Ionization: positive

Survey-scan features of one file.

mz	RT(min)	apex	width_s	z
651.663	17.49	3.0e1	6	-
494.479	17.49	2.4e1	11	-
129.993	17.49	2.1e1	8	-
713.669	17.49	1.9e1	4	-
706.687	17.50	4.5e1	6	-
524.520	17.50	3.9e1	15	-
633.618	17.50	3.8e1	4	-
736.757	17.50	2.2e1	2	-
715.200	17.50	1.0e1	4	-
662.652	17.50	5.5e1	6	-
645.596	17.50	4.7e1	4	-
628.572	17.50	4.2e1	7	-
577.545	17.50	3.3e1	3	-
570.595	17.50	2.5e1	3	-
731.708	17.50	2.2e1	5	-
751.536	17.50	1.0e1	3	-
576.554	17.51	5.3e1	9	-
581.584	17.51	4.3e1	12	-
565.555	17.51	3.5e1	4	-
551.532	17.51	3.1e1	8	-
712.676	17.51	2.5e1	4	-
355.284	17.51	1.2e1	3	-
648.642	17.52	5.8e1	8	-
566.568	17.52	5.2e1	7	-
676.667	17.52	5.1e1	7	-
526.538	17.52	2.9e1	7	-
413.281	17.52	2.1e1	5	-
559.494	17.52	2.0e1	6	-
739.686	17.52	2.0e1	8	-
149.933	17.52	1.3e1	8	-
527.437	17.52	9.1e0	4	-
550.534	17.53	5.3e1	27	-
273.176	17.53	3.8e1	3	-
574.540	17.53	3.3e1	5	-
698.649	17.53	3.1e1	7	-
615.571	17.53	2.9e1	4	-
740.700	17.53	2.1e1	6	-
749.687	17.53	1.4e1	6	-
579.579	17.54	4.8e1	2	-
676.677	17.54	4.4e1	7	-
666.673	17.54	4.2e1	4	-
643.594	17.54	3.2e1	5	-
627.579	17.54	3.1e1	4	-
549.521	17.54	2.9e1	3	-
569.592	17.54	2.6e1	5	-
758.734	17.54	2.0e1	6	-
425.360	17.54	1.8e1	4	-
745.728	17.54	1.6e1	4	-
569.488	17.54	1.6e1	5	-
664.663	17.55	5.8e1	5	-
582.592	17.55	4.9e1	12	-
718.704	17.55	3.9e1	13	-
522.503	17.55	3.5e1	6	-
587.533	17.55	3.4e1	7	-
701.678	17.55	2.5e1	7	-
215.129	17.55	2.3e1	4	-
548.513	17.56	3.6e1	3	-
685.640	17.56	2.5e1	8	-
486.264	17.56	1.0e1	6	-
604.579	17.56	5.9e1	22	-
621.605	17.56	4.9e1	4	-
540.552	17.56	3.8e1	4	-
574.529	17.56	3.6e1	5	-
704.700	17.56	3.2e1	6	-
560.510	17.56	2.8e1	4	-
555.574	17.56	1.9e1	5	-
755.689	17.56	1.3e1	4	-
182.196	17.57	4.4e1	7	-
496.478	17.57	2.7e1	7	-
598.651	17.57	1.7e1	5	-
742.702	17.57	1.5e1	2	-
326.878	17.57	1.4e1	4	-
170.104	17.57	1.4e1	5	-
543.459	17.57	1.1e1	5	-
608.604	17.58	5.8e1	3	-
567.563	17.58	4.5e1	7	-
647.603	17.58	3.9e1	4	-
613.556	17.58	2.5e1	6	-
533.482	17.58	2.5e1	5	-
105.958	17.59	5.2e1	7	-
644.616	17.59	4.3e1	4	-
689.669	17.59	3.4e1	6	-
531.393	17.59	1.6e1	5	-
169.175	17.59	1.3e1	3	-
507.470	17.59	1.2e1	4	-
124.091	17.60	1.6e1	5	-
129.994	17.61	3.3e1	6	-
720.713	17.61	2.9e1	2	-
671.629	17.61	2.8e1	7	-
561.509	17.61	2.3e1	5	-
217.103	17.61	1.8e1	3	-
578.557	17.61	5.3e1	3	-
670.613	17.61	3.3e1	4	-
706.700	17.61	3.2e1	6	-
577.553	17.61	3.1e1	2	-
215.133	17.61	1.7e1	5	-
610.615	17.62	5.3e1	5	-
562.534	17.62	4.6e1	4	-
702.865	17.62	4.2e1	2	-
603.556	17.62	4.1e1	12	-
623.635	17.62	3.9e1	5	-
575.531	17.62	2.7e1	5	-
141.143	17.62	2.3e1	3	-
538.540	17.63	4.3e1	4	-
684.632	17.63	3.4e1	7	-
102.095	17.63	2.1e1	6	-
611.520	17.63	1.4e1	4	-
543.482	17.63	1.3e1	4	-
500.524	17.63	1.2e1	6	-
511.511	17.63	1.1e1	5	-
495.465	17.63	1.0e1	5	-
498.910	17.64	5.2e1	4	-
770.858	17.64	3.9e1	9	-
746.711	17.64	3.5e1	4	-
326.888	17.64	3.0e1	5	-
549.511	17.64	2.9e1	8	-
530.846	17.64	2.9e1	5	-
804.778	17.64	1.1e1	5	-
568.581	17.65	4.8e1	11	-
554.558	17.65	4.7e1	3	-
643.584	17.65	3.3e1	7	-
537.921	17.65	2.8e1	7	-
546.494	17.65	2.6e1	6	-
580.575	17.66	5.8e1	3	-
634.883	17.66	4.6e1	8	-
652.667	17.66	4.0e1	4	-
641.583	17.66	3.7e1	8	-
669.611	17.66	3.2e1	7	-
675.648	17.66	3.0e1	5	-
748.734	17.66	2.6e1	6	-
741.863	17.66	2.1e1	5	-
630.587	17.67	4.6e1	5	-
702.872	17.67	4.1e1	5	-
520.491	17.67	2.9e1	8	-
498.506	17.67	2.2e1	5	-
673.878	17.67	1.4e1	7	-
692.688	17.67	5.5e1	7	-
536.529	17.67	4.0e1	5	-
687.646	17.67	3.1e1	4	-
563.535	17.67	3.1e1	7	-
714.680	17.67	3.0e1	7	-
492.455	17.67	1.3e1	5	-
660.634	17.68	5.9e1	17	-
580.588	17.68	5.7e1	5	-
619.595	17.68	4.8e1	6	-
574.538	17.68	3.5e1	8	-
615.560	17.68	3.5e1	3	-
670.627	17.68	3.3e1	5	-
560.523	17.68	3.1e1	4	-
906.816	17.68	2.7e1	7	-
744.763	17.68	2.0e1	4	-
583.587	17.68	2.0e1	7	-
507.467	17.68	2.0e1	4	-
571.489	17.68	1.8e1	4	-
609.606	17.69	5.1e1	7	-
686.645	17.69	3.9e1	5	-
609.458	17.69	3.6e1	7	-
531.448	17.69	3.2e1	3	-
401.946	17.69	2.3e1	8	-
741.886	17.69	2.3e1	5	-
509.484	17.69	1.9e1	4	-
578.567	17.70	5.5e1	11	-
550.544	17.70	5.3e1	4	-
593.579	17.70	5.3e1	11	-
677.681	17.70	3.5e1	5	-
551.536	17.70	3.4e1	7	-
671.614	17.70	3.2e1	5	-
657.615	17.70	3.2e1	4	-
685.658	17.70	2.4e1	5	-
630.599	17.71	4.3e1	6	-
413.278	17.71	2.8e1	5	-
738.737	17.71	2.4e1	5	-
712.653	17.71	2.2e1	5	-
870.791	17.71	1.9e1	5	-
583.494	17.71	1.6e1	5	-
564.547	17.72	5.7e1	8	-
652.657	17.72	4.6e1	4	-
562.539	17.72	4.4e1	9	-
587.513	17.72	3.4e1	5	-
550.532	17.72	5.2e1	7	-
591.561	17.72	4.9e1	8	-
651.649	17.72	4.5e1	7	-
560.514	17.72	3.3e1	8	-
555.573	17.72	2.6e1	6	-
508.493	17.72	2.3e1	6	-
527.433	17.72	2.0e1	5	-
750.704	17.72	1.8e1	4	-
673.887	17.72	1.5e1	3	-
669.627	17.73	3.1e1	3	-
670.620	17.73	3.0e1	3	-
713.683	17.73	2.2e1	8	-
567.566	17.74	3.8e1	8	-
615.573	17.74	3.7e1	4	-
551.534	17.74	3.5e1	4	-
655.591	17.74	3.3e1	4	-
197.977	17.74	9.1e0	3	-
605.581	17.75	5.8e1	16	-
633.611	17.75	5.4e1	8	-
576.558	17.75	5.0e1	6	-
588.547	17.75	4.4e1	8	-
617.579	17.75	4.2e1	4	-
661.630	17.75	4.1e1	17	-
642.598	17.75	3.6e1	7	-
583.586	17.75	2.7e1	4	-
545.477	17.75	2.3e1	4	-
619.594	17.76	5.6e1	3	-
596.599	17.76	5.2e1	4	-
649.637	17.76	4.9e1	5	-
645.599	17.76	4.7e1	8	-
595.591	17.76	4.2e1	11	-
589.551	17.76	4.1e1	3	-
663.639	17.76	4.0e1	7	-
643.595	17.76	3.5e1	4	-
641.573	17.76	3.3e1	3	-
662.665	17.77	5.0e1	6	-
607.592	17.77	4.9e1	3	-
540.544	17.77	4.7e1	6	-
664.671	17.77	4.7e1	3	-
534.510	17.77	3.6e1	4	-
537.523	17.77	3.4e1	6	-
546.493	17.77	3.2e1	4	-
612.670	17.77	1.3e1	5	-
304.983	17.77	1.3e1	3	-
635.633	17.78	6.0e1	9	-
536.525	17.78	4.1e1	2	-
574.527	17.78	3.9e1	4	-
601.544	17.78	3.2e1	3	-
742.712	17.78	1.9e1	7	-
605.571	17.78	4.8e1	10	-
587.526	17.78	3.8e1	4	-
701.659	17.78	3.3e1	3	-
462.834	17.82	4.3e1	5	-
485.283	17.82	2.7e1	3	-
285.907	17.83	2.4e1	4	-
185.989	17.83	4.4e1	19	-
272.884	17.83	4.2e1	4	-
520.709	17.83	2.7e1	3	-
138.977	17.84	5.2e1	4	-
169.984	17.84	4.7e1	3	-
126.970	17.84	2.7e1	11	-
158.005	17.85	2.1e1	3	-
108.969	17.86	1.8e1	4	-
358.813	17.87	3.6e1	3	-
396.745	17.87	2.6e1	3	-
493.728	17.87	2.2e1	4	-
341.819	17.88	4.6e1	5	-
283.916	17.88	2.3e1	4	-
139.470	17.88	1.9e1	5	-
244.878	17.88	1.5e1	3	-
102.096	17.88	1.0e1	6	-
374.785	17.88	1.6e1	5	-
133.932	17.89	5.6e1	4	-
174.960	17.89	3.7e1	3	-
155.970	17.89	1.6e1	8	-
129.954	17.89	1.2e1	3	-
271.889	17.91	3.8e1	5	-
143.967	17.91	3.5e1	7	-
156.978	17.91	3.3e1	8	-
112.966	17.92	4.0e1	5	-
375.797	17.92	1.6e1	11	-
185.993	17.93	4.3e1	7	-
140.961	17.94	2.5e1	3	-
301.895	17.94	2.2e1	4	-
230.880	17.94	1.5e1	4	-
142.965	17.94	6.1e1	5	-
453.795	17.94	5.8e1	8	-
171.999	17.94	4.5e1	12	-
144.990	17.94	3.1e1	3	-
124.963	17.94	2.0e1	6	-
109.026	17.94	1.7e1	6	-
127.460	17.94	1.3e1	7	-
149.957	17.95	5.0e1	7	-
112.963	17.95	3.8e1	11	-
276.892	17.95	2.7e1	3	-
131.937	17.95	2.5e1	4	-
127.970	17.95	1.7e1	6	-
404.802	17.95	1.3e1	4	-
105.963	17.95	9.1e0	8	-
273.900	17.96	1.5e1	2	-
110.522	17.97	3.4e1	17	-
230.889	17.97	1.6e1	4	-
100.017	17.97	9.8e0	6	-
260.878	17.99	3.1e1	4	-
138.998	17.99	2.3e1	6	-
136.464	17.99	1.3e1	14	-
109.022	17.99	1.9e1	5	-
285.903	18.00	2.3e1	2	-
206.437	18.00	1.5e1	4	-
156.973	18.01	3.6e1	5	-
512.842	18.02	2.2e1	6	-
213.898	18.02	1.7e1	6	-
103.960	18.02	1.3e1	2	-
176.971	18.02	1.1e1	5	-
140.965	18.03	2.1e1	14	-
126.973	18.03	1.9e1	8	-
129.960	18.03	1.2e1	3	-
509.728	18.04	2.9e1	12	-
361.797	18.04	2.0e1	10	-
141.008	18.04	1.2e1	5	-
244.879	18.05	3.0e1	11	-
260.886	18.05	2.7e1	6	-
109.023	18.05	1.2e1	5	-
122.964	18.05	9.4e0	4	-
158.006	18.06	1.5e1	3	-
241.895	18.07	3.1e1	5	-
481.740	18.07	1.3e1	3	-
176.977	18.08	1.2e1	4	-
598.637	18.09	1.2e1	5	-
149.963	18.10	2.5e1	3	-
140.959	18.10	1.8e1	5	-
365.789	18.10	1.0e1	7	-
115.969	18.11	3.4e1	7	-
183.994	18.11	1.4e1	4	-
193.929	18.13	1.7e1	5	-
217.868	18.14	1.0e1	5	-
185.994	18.16	3.5e1	4	-
242.893	18.16	1.3e1	6	-
285.905	18.16	1.7e1	6	-
156.970	18.17	1.1e1	9	-
259.899	18.19	3.8e1	5	-
115.974	18.20	4.2e1	6	-
244.874	18.20	2.8e1	3	-
276.909	18.21	2.7e1	5	-
185.987	18.21	2.6e1	5	-
100.510	18.21	2.0e1	12	-
184.989	18.21	2.1e1	7	-
145.963	18.21	2.1e1	8	-
408.795	18.22	4.8e1	3	-
112.016	18.24	1.3e1	5	-
262.875	18.25	1.4e1	5	-
260.892	18.25	1.4e1	4	-
263.869	18.26	2.8e1	4	-
193.925	18.26	2.3e1	14	-
293.852	18.27	9.1e0	6	-
143.964	18.28	5.3e1	14	-
114.973	18.28	3.8e1	7	-
183.985	18.28	1.0e1	3	-
276.904	18.29	2.4e1	9	-
115.967	18.30	2.3e1	4	-
115.971	18.31	2.6e1	7	-
185.991	18.31	2.3e1	4	-
408.790	18.32	3.3e1	6	-
509.732	18.32	9.1e0	3	-
126.973	18.32	1.3e1	7	-
102.095	18.33	1.3e1	12	-
256.893	18.33	1.3e1	5	-
310.859	18.33	1.1e1	4	-
160.983	18.34	1.6e1	4	-
145.938	18.35	4.4e1	11	-
100.511	18.35	1.6e1	6	-
131.973	18.36	1.0e1	7	-
100.935	18.36	9.1e0	10	-
112.966	18.37	1.5e1	3	-
244.877	18.37	1.1e1	4	-
186.959	18.38	3.8e1	5	-
114.969	18.38	3.2e1	5	-
262.869	18.38	1.5e1	4	-
146.949	18.38	1.2e1	9	-
144.990	18.38	1.2e1	5	-
156.978	18.39	1.6e1	3	-
246.866	18.40	5.2e1	6	-
163.944	18.41	9.1e0	7	-
111.975	18.43	1.9e1	7	-
143.966	18.43	4.3e1	8	-
186.965	18.46	3.8e1	4	-
193.926	18.46	1.7e1	8	-
453.797	18.46	1.1e1	7	-
155.008	18.47	4.7e1	4	-
115.968	18.48	1.0e1	7	-
241.885	18.49	1.6e1	4	-
139.967	18.49	4.7e1	14	-
185.995	18.49	2.1e1	6	-
107.957	18.49	1.2e1	6	-
258.889	18.50	4.2e1	5	-
155.003	18.50	3.8e1	4	-
363.787	18.51	1.7e1	4	-
363.799	18.58	1.4e1	3	-
287.897	18.58	9.1e0	5	-
128.955	18.59	3.7e1	21	-
114.970	18.59	1.8e1	18	-
149.949	18.59	1.2e1	3	-
155.006	18.60	3.3e1	4	-
408.796	18.60	1.7e1	7	-
142.964	18.61	3.8e1	4	-
186.962	18.61	2.7e1	5	-
146.939	18.61	2.1e1	7	-
102.090	18.62	1.0e1	4	-
303.897	18.63	1.0e1	4	-
130.970	18.64	3.5e1	10	-
246.868	18.64	2.5e1	3	-
159.970	18.65	2.5e1	12	-
107.949	18.65	1.1e1	4	-
118.947	18.69	5.4e1	20	-
112.959	18.72	9.1e0	3	-
201.010	18.74	1.5e1	6	-
145.936	18.75	3.2e1	6	-
163.942	18.75	1.3e1	7	-
111.969	18.75	1.1e1	3	-
118.947	18.76	5.0e1	42	-
186.964	18.77	2.7e1	7	-
